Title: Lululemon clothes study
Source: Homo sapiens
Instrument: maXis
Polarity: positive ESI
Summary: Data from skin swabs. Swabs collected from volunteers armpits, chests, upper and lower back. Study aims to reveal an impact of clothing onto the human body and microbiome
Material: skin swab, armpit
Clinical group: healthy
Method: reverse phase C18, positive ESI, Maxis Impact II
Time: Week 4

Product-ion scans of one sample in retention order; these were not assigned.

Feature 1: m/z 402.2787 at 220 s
85.0267[660]
111.0817[660]
145.0743[698]
196.0782[829]
231.0736[679]
231.1177[792]
284.0803[641]
387.2272[679]
391.1953[698]
400.2668[999]

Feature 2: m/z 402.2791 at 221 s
85.0272[158]
97.1090[78]
113.0571[59]
127.1184[62]
145.0505[97]
227.1357[64]
309.0800[59]
338.2509[61]
400.2671[312]
402.2833[999]

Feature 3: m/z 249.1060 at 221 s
117.0946[805]
148.0760[916]
171.1137[777]
173.0783[638]
178.0309[916]
179.0207[638]
196.0643[666]
199.0257[860]
233.1780[860]
243.0915[999]

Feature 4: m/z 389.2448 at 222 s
123.0250[738]
135.0777[825]
166.0536[651]
167.0696[803]
168.0354[999]
215.0698[630]
293.1812[673]
299.1617[782]
354.8961[651]
367.8618[673]

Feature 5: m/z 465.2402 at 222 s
100.1144[755]
188.1045[800]
197.0527[733]
256.2149[955]
299.1134[910]
300.6722[999]
342.0818[755]
411.1941[844]
431.1205[822]
463.2529[777]

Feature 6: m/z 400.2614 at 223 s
85.0395[474]
99.0817[508]
107.0462[576]
144.1032[999]
149.0885[711]
198.1588[508]
267.1062[542]
306.9206[542]
365.1959[542]
385.9983[508]

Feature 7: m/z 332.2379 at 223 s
85.0228[920]
149.0545[789]
167.1411[789]
213.0596[868]
214.0491[868]
216.9257[920]
237.0135[841]
255.1071[999]
296.1455[946]
325.6543[815]

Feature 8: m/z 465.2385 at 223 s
144.0737[478]
151.0744[507]
187.1094[492]
197.1257[536]
263.1243[507]
270.1973[478]
373.1946[478]
382.0839[594]
463.2290[999]
463.2639[623]

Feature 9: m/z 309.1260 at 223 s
99.0800[288]
139.1117[324]
147.0578[351]
157.0686[369]
162.0193[315]
169.0595[279]
258.1922[351]
267.1192[360]
307.1493[351]
309.1292[999]

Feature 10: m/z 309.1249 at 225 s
84.9641[261]
90.0456[224]
95.0512[276]
99.0493[253]
137.0891[246]
153.1203[246]
159.1118[239]
251.9298[246]
273.1942[298]
309.1287[999]

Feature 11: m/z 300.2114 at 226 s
85.0280[999]
127.1161[368]
139.1107[589]
176.0805[473]
212.0866[379]
241.1370[904]
242.1462[389]
253.1606[368]
270.1216[379]
271.1241[379]

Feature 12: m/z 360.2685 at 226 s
94.0326[224]
141.0938[264]
191.0633[272]
249.1461[256]
262.0460[264]
283.2065[272]
293.8567[232]
311.1280[232]
331.1138[288]
360.2722[999]

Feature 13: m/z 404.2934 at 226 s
85.0338[244]
190.1203[208]
228.0910[244]
292.8947[238]
298.1532[214]
316.0936[202]
372.1291[196]
389.1890[268]
402.1980[202]
404.2959[999]

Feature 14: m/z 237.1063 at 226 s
99.0412[222]
202.0092[206]
207.0960[174]
219.0482[135]
219.0895[190]
220.9623[71]
222.0471[301]
237.1091[999]

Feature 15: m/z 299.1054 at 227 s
151.1159[325]
199.0960[230]
211.0555[238]
217.0985[285]
233.1203[293]
234.0699[238]
280.9907[262]
282.2306[325]
297.2805[230]
299.1082[999]

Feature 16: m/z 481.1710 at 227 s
190.9519[545]
201.1611[431]
255.2103[999]
273.2208[908]
405.2753[454]
427.1389[488]
428.1516[465]
445.1549[908]
463.1683[579]
479.2585[874]

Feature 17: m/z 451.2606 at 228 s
125.0990[210]
233.0868[166]
255.2054[199]
279.1211[155]
279.2009[155]
335.1763[204]
413.0255[177]
417.1722[166]
449.2458[469]
451.2664[999]

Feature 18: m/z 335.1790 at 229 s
186.0890[713]
220.0576[999]
235.1101[808]
245.1171[642]
257.1434[832]
299.2386[737]
317.3023[737]
318.2289[713]
319.1852[832]
333.1575[880]

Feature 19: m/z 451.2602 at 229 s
149.0762[455]
173.1184[442]
348.1270[481]
352.1665[468]
392.2085[430]
393.2212[569]
397.2015[455]
400.9491[455]
449.2188[695]
449.2519[999]

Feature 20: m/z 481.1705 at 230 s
163.1131[255]
195.1176[323]
215.1722[263]
255.2116[308]
256.2183[278]
435.8934[315]
463.1668[586]
464.1599[300]
479.2196[293]
481.1733[999]

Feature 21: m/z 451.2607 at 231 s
192.1110[259]
335.1889[236]
351.2180[244]
381.1072[267]
405.1192[236]
412.9692[236]
433.2526[389]
449.2106[236]
449.2461[404]
451.2634[999]

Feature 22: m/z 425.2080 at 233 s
121.0999[660]
123.0450[535]
219.0219[589]
245.1390[517]
269.0591[517]
313.0949[553]
349.1980[606]
407.2181[553]
423.2034[696]
423.2371[999]

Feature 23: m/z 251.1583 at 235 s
99.1207[128]
107.0823[88]
117.9950[114]
127.1433[132]
183.0859[84]
189.0430[88]
215.1343[97]
219.1075[114]
233.1388[110]
251.1611[999]

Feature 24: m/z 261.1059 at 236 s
135.1102[59]
135.1496[56]
163.0445[86]
177.9753[80]
187.0821[77]
219.0898[77]
220.9094[80]
227.0309[56]
243.1042[62]
261.1086[999]

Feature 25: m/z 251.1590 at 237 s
91.0538[289]
99.0395[296]
119.0923[207]
133.0626[220]
167.0948[220]
197.1326[200]
214.0900[193]
220.1022[248]
233.1541[214]
251.1619[999]

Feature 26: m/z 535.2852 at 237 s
185.0909[435]
302.1007[411]
307.1894[564]
359.2469[399]
414.9915[446]
416.7419[411]
491.8241[482]
501.3226[399]
533.2715[658]
533.3082[999]

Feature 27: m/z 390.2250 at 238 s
99.0792[930]
111.0799[534]
153.1279[792]
161.0900[500]
189.1144[465]
209.0817[517]
227.1272[568]
229.1938[500]
240.1513[465]
251.1984[999]

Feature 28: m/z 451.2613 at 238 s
91.0729[169]
154.0633[150]
279.1350[169]
335.1832[249]
357.1929[160]
414.2172[141]
415.6573[160]
433.2626[141]
449.2477[150]
451.2650[999]

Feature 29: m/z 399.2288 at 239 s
149.0628[276]
159.1145[239]
179.0691[231]
181.0788[343]
301.1082[246]
349.2396[276]
367.1641[239]
379.2440[253]
397.2191[485]
399.2344[999]

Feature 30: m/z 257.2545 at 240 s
212.1998[999]
213.2036[131]

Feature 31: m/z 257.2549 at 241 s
86.0969[42]
105.0358[50]
155.1447[41]
163.0738[118]
212.2005[999]
213.2043[200]

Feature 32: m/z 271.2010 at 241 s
137.0967[228]
149.0950[305]
167.0845[200]
171.1164[289]
175.1447[228]
197.1351[322]
213.1877[233]
253.1972[999]
254.1221[244]
254.1919[294]

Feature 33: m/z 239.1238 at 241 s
105.0332[599]
109.0989[86]
134.9784[117]
160.9939[158]
163.0751[999]
164.0763[100]
175.1177[117]
193.1117[93]
195.1177[90]
222.0832[103]

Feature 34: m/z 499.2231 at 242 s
156.0793[53]
187.0795[58]
261.1092[999]
262.1152[306]
271.2066[58]
361.1387[54]
383.8495[55]
443.1310[117]
484.1703[64]
497.3158[54]

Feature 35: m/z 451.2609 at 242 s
93.0716[543]
142.9373[771]
191.1463[613]
251.1278[596]
253.1991[613]
309.1763[578]
377.1927[648]
401.9951[526]
433.2637[753]
449.2534[999]

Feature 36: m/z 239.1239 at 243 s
105.0330[203]
138.0287[122]
149.0959[95]
151.0524[142]
163.0742[999]
163.1946[118]
164.0745[159]
170.0683[98]
224.0850[108]
230.1050[101]

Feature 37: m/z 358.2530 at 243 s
95.0862[188]
97.0655[89]
137.1306[200]
139.1446[95]
155.1442[267]
158.0585[86]
191.0802[121]
194.0621[83]
332.1771[83]
358.2559[999]

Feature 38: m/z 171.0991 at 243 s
81.0705[312]
91.0519[219]
107.0849[226]
111.0441[500]
119.0336[187]
125.0858[281]
137.0547[219]
143.1072[258]
152.9504[226]
171.1008[999]

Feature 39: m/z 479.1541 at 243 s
253.1945[128]
271.2100[314]
345.1676[172]
363.1832[108]
407.1187[188]
425.1311[131]
443.1406[999]
444.1472[170]
461.1520[257]
462.1510[128]

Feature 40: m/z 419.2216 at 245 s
213.1107[435]
227.1841[297]
231.1236[297]
245.1413[549]
375.2172[290]
385.2202[381]
395.1369[297]
401.1650[343]
401.2204[999]
417.2127[320]

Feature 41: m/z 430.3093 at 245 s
142.9390[786]
145.0527[573]
159.1219[475]
189.1142[524]
192.1719[508]
253.1891[672]
308.1640[541]
378.9645[475]
413.1362[999]
413.2208[868]

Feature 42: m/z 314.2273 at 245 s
85.0287[207]
86.0332[245]
115.1141[214]
153.1272[371]
171.1384[515]
236.0425[182]
251.1276[195]
255.0021[170]
255.1572[999]
256.1608[346]

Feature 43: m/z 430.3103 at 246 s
85.0302[394]
93.0696[578]
142.9366[999]
165.0887[434]
177.0917[407]
193.1254[486]
215.1372[434]
249.1653[407]
333.0449[421]
413.1954[657]

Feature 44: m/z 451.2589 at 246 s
163.0623[455]
164.0760[405]
191.1021[379]
225.0757[405]
225.1115[367]
273.1448[455]
387.1611[405]
415.3199[481]
449.2139[569]
449.2537[999]

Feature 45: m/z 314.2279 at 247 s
84.9990[171]
93.0657[166]
144.0999[149]
153.1267[355]
212.2014[188]
213.2078[219]
231.1089[197]
255.1586[999]
255.2088[166]
256.1629[188]

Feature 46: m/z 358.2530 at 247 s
85.0273[945]
95.0851[918]
97.1008[999]
121.1000[918]
133.0992[783]
139.0083[783]
155.1476[891]
167.1436[810]
215.1491[837]
257.1404[918]

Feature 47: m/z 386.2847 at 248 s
133.0372[770]
144.1033[791]
157.0486[832]
189.1498[770]
190.1673[978]
213.1643[770]
227.1330[791]
309.2009[853]
367.1740[812]
384.1655[999]

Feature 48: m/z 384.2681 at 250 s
99.0805[173]
144.1040[106]
187.1488[83]
205.1579[69]
223.1695[67]
224.1670[83]
367.1715[61]
369.1853[62]
382.2222[55]
384.2737[999]

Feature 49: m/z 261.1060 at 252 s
145.1034[333]
178.0976[633]
193.0840[500]
223.0666[766]
225.1385[633]
242.2388[400]
243.1043[999]

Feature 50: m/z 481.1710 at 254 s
123.0395[463]
154.9321[479]
190.9506[325]
409.1237[422]
443.1443[552]
445.1580[999]
463.1703[390]
464.1965[325]
479.1679[463]
479.2600[382]

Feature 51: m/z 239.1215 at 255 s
85.0651[783]
139.0835[756]
147.1133[891]
149.1347[891]
155.0708[783]
163.0830[702]
172.1053[729]
172.8611[702]
205.1179[783]
221.0752[999]

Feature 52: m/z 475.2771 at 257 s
95.0880[244]
213.1175[221]
233.0746[226]
261.2227[226]
262.1160[256]
279.2277[279]
297.2407[581]
298.2479[238]
426.3414[250]
475.2782[999]

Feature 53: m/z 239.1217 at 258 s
105.0312[42]
109.1028[65]
131.9070[42]
163.0747[51]
195.1367[46]
203.0606[65]
223.0750[51]
223.2178[23]
228.0970[76]
239.1250[999]

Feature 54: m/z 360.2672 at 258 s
84.0760[820]
85.0242[999]
85.0521[743]
145.0335[691]
145.0503[691]
156.1013[794]
167.0378[820]
167.0725[743]
167.1202[845]
199.1689[743]

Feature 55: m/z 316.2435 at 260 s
83.0349[106]
85.0283[318]
109.0658[130]
140.0338[157]
149.0585[142]
150.0712[109]
173.0993[103]
257.1751[124]
258.1919[112]
316.2473[999]

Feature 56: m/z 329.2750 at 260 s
85.0296[211]
97.0634[164]
99.0789[164]
198.1501[164]
226.2168[999]
227.2192[312]
269.1772[190]
269.2878[164]
293.1779[201]
310.2156[185]

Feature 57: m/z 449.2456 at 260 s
227.1269[460]
228.1313[220]
245.1380[355]
255.2098[495]
273.2203[275]
333.2082[195]
415.2319[999]
431.2397[220]
447.2315[265]
449.2521[255]

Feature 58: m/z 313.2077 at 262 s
102.0788[302]
123.0914[284]
147.0771[275]
149.1298[559]
184.1708[275]
232.9928[293]
262.1141[284]
285.1221[284]
308.9124[403]
313.2056[999]

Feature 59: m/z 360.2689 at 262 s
85.0291[999]
103.0355[293]
144.0892[288]
181.1589[342]
205.0893[195]
256.2235[195]
283.1893[255]
301.2009[233]
325.1991[190]
353.1764[223]

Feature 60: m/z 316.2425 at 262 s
95.0881[999]
101.0712[999]
149.0562[944]
155.0509[777]
189.1196[805]
191.0993[805]
198.9331[860]
212.1970[888]
223.1705[860]
251.8981[944]

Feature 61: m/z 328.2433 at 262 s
85.0277[212]
96.0537[154]
121.0583[154]
139.1468[146]
154.0902[150]
185.1503[125]
269.1746[162]
293.2168[337]
299.0724[162]
328.2468[999]

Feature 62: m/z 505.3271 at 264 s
143.1119[754]
150.0944[632]
163.0699[693]
176.0807[754]
213.1351[673]
229.0729[714]
265.0830[754]
284.1376[999]
368.9707[877]
455.1654[714]

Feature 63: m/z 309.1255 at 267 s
123.1114[765]
176.0861[617]
186.0431[638]
191.1065[681]
241.0376[808]
245.1361[999]
247.1764[787]
263.1308[872]
293.1987[638]
301.1806[659]

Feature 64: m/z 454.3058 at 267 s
130.0838[465]
137.0944[482]
145.0506[999]
158.9812[637]
189.0896[517]
225.0847[482]
227.1270[465]
375.1978[500]
452.2855[844]
452.3121[568]

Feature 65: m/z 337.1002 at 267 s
125.0992[683]
219.0987[736]
238.0110[657]
265.1926[789]
301.1667[710]
301.2151[657]
320.1862[657]
320.2289[683]
330.0680[867]
335.2130[999]

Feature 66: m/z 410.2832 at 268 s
99.0792[60]
161.9960[66]
194.0953[70]
213.0762[70]
221.0130[62]
249.1825[113]
276.1714[62]
399.8536[62]
408.2526[66]
410.2882[999]

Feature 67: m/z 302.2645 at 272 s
108.0530[179]
113.0612[452]
183.1742[263]
236.2402[259]
246.2118[194]
264.2346[303]
266.2486[999]
267.2503[398]
284.2566[785]
285.2586[259]

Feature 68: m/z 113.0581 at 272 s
112.0642[81]
112.1169[98]
112.8794[53]
113.0601[999]

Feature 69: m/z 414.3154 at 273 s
85.0321[127]
157.0785[169]
178.0523[156]
189.1152[160]
378.9720[148]
381.2278[132]
394.0408[156]
395.2950[148]
412.3007[181]
414.3192[999]

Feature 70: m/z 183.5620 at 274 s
95.0882[330]
124.9889[340]
142.9985[639]
161.0116[749]
163.0260[410]
163.0548[340]
172.0557[999]
177.9808[380]
181.0393[480]
181.0604[609]

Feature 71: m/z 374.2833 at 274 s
97.0656[711]
145.0507[999]
177.1608[826]
233.2211[730]
240.2359[999]
300.1690[749]
309.1344[845]
315.2169[980]
372.1013[941]
372.2397[730]

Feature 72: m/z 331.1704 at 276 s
113.0351[60]
113.0605[999]
114.0620[61]
171.0359[63]
200.1403[60]
237.0904[63]
240.2309[192]
241.2481[67]
303.1159[79]
329.2740[92]

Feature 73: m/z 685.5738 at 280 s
240.2311[999]
241.2333[217]
343.2955[419]
358.1372[44]
366.2859[49]
389.2026[46]
553.4823[44]
579.6945[44]
677.0518[45]

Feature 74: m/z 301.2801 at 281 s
91.0535[83]
113.0574[62]
200.1255[64]
240.2317[999]
241.2348[282]
242.2432[62]
246.1436[101]
275.1655[60]
281.1272[75]
301.2841[731]

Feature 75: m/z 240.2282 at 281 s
97.1025[96]
123.1110[86]
147.0985[59]
163.0758[72]
165.0924[86]
165.1564[79]
181.0620[96]
183.1724[83]
211.2114[107]
240.2310[999]

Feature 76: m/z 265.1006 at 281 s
123.1243[92]
159.0687[181]
175.0328[41]
191.0989[88]
205.0889[92]
209.1068[85]
235.0639[136]
247.2008[70]
257.0951[100]
265.1040[999]

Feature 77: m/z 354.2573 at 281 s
85.0301[999]
159.1039[465]
191.0604[465]
193.1582[397]
199.0704[411]
208.0542[424]
268.0176[411]
295.1899[958]
337.0552[411]
337.0946[534]

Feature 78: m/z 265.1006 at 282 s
109.1009[391]
149.9821[999]
171.1112[535]
182.0686[709]
183.1046[449]
213.0507[333]
217.1250[463]
230.2014[420]
242.0402[318]
247.0697[376]

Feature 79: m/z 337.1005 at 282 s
119.0878[232]
155.1089[240]
177.1287[201]
201.0058[240]
225.1323[217]
261.1797[318]
263.0821[217]
332.8558[209]
335.2207[217]
337.1046[999]

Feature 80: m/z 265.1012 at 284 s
113.9846[136]
155.1156[127]
199.0345[140]
230.2230[149]
236.1407[127]
238.1371[188]
249.1593[184]
254.1427[276]
263.1625[162]
265.1052[999]

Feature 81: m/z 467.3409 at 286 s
198.1226[353]
200.1488[302]
369.6717[378]
408.2364[294]
414.2998[999]
415.3065[411]
418.8874[311]
432.3140[369]
433.3212[294]
465.2849[311]

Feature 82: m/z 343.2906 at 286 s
240.2327[999]
241.2354[191]

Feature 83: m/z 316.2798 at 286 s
97.1008[112]
111.0840[115]
231.1484[137]
250.2553[324]
260.2379[162]
278.2451[125]
279.2510[112]
280.2643[999]
281.2659[355]
298.2730[227]

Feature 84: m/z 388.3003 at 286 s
85.0310[147]
95.0920[135]
97.1006[159]
273.0659[147]
284.2531[245]
287.7816[135]
300.1273[135]
322.2027[139]
386.2930[318]
388.3054[999]

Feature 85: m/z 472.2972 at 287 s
135.1149[832]
136.0889[805]
171.1072[777]
227.1180[888]
260.1415[832]
318.8832[999]
337.1609[832]
397.2456[944]
413.1313[805]
429.2170[861]

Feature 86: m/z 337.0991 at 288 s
93.0752[400]
107.0512[485]
243.9740[457]
300.1267[357]
313.1440[428]
317.1849[371]
317.2843[357]
335.1556[671]
335.2184[385]
335.2927[999]

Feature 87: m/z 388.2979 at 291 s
85.0274[825]
93.0735[760]
97.1009[717]
145.0448[999]
177.1396[652]
209.1895[652]
249.1279[673]
253.9952[912]
348.6777[739]
353.2068[673]

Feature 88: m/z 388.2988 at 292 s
85.0155[847]
93.0561[716]
135.1148[695]
144.0903[630]
213.0479[695]
279.1977[630]
311.2249[999]
341.8575[716]
354.0077[695]
370.2149[651]

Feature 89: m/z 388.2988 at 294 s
85.0246[99]
103.0377[95]
201.0819[95]
205.0606[137]
273.1610[118]
274.8884[111]
320.8987[95]
353.1686[92]
366.1374[111]
388.3040[999]

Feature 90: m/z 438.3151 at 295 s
97.1035[76]
99.0810[113]
145.1023[68]
151.1111[68]
157.0860[70]
159.0037[72]
161.1312[68]
167.1436[70]
379.2533[70]
438.3214[999]

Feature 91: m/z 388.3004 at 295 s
85.0278[147]
102.0888[89]
113.0508[92]
150.0700[83]
191.1796[89]
204.0781[83]
209.1890[156]
244.1206[97]
311.2267[83]
388.3037[999]

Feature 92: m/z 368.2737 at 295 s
86.0340[794]
91.0537[846]
97.1027[769]
119.0835[999]
181.1241[974]
209.1533[820]
224.2398[743]
261.1863[794]
269.1147[897]
275.0538[974]

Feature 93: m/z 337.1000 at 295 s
97.0321[609]
143.1071[755]
150.0993[682]
161.1024[999]
169.1967[707]
171.1086[707]
264.1233[609]
271.0916[999]
311.1214[658]
335.2197[951]

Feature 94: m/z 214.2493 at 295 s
172.0895[207]
187.1420[227]
209.2023[41]
212.1942[103]
214.2520[999]

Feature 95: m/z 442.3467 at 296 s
85.0274[52]
95.0851[55]
163.1511[54]
219.1455[59]
245.2230[72]
322.3108[71]
340.3210[68]
342.2991[78]
354.1766[55]
442.3527[999]

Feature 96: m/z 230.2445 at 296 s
99.0809[68]
149.0518[49]
157.0983[82]
192.0942[101]
195.0645[59]
211.1335[28]
230.2481[999]

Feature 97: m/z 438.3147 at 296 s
97.1026[555]
135.1193[999]
145.1031[619]
147.1155[539]
227.0996[587]
264.1586[539]
293.0891[523]
328.1273[523]
333.1971[539]
383.9072[745]

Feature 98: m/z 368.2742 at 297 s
85.0301[215]
89.0599[229]
93.0695[284]
170.1252[222]
179.0873[243]
217.0691[215]
218.9893[236]
341.2333[291]
350.1921[215]
368.2751[999]

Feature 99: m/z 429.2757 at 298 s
111.0733[57]
125.1257[42]
161.1326[53]
241.0743[44]
241.0960[55]
277.1117[47]
355.1774[42]
397.0068[47]
422.7304[51]
429.2819[999]

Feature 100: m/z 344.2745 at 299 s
84.9348[44]
85.0287[180]
95.0865[36]
240.2325[558]
241.2373[144]
263.0790[38]
272.7270[43]
285.2063[121]
325.2984[47]
344.2792[999]
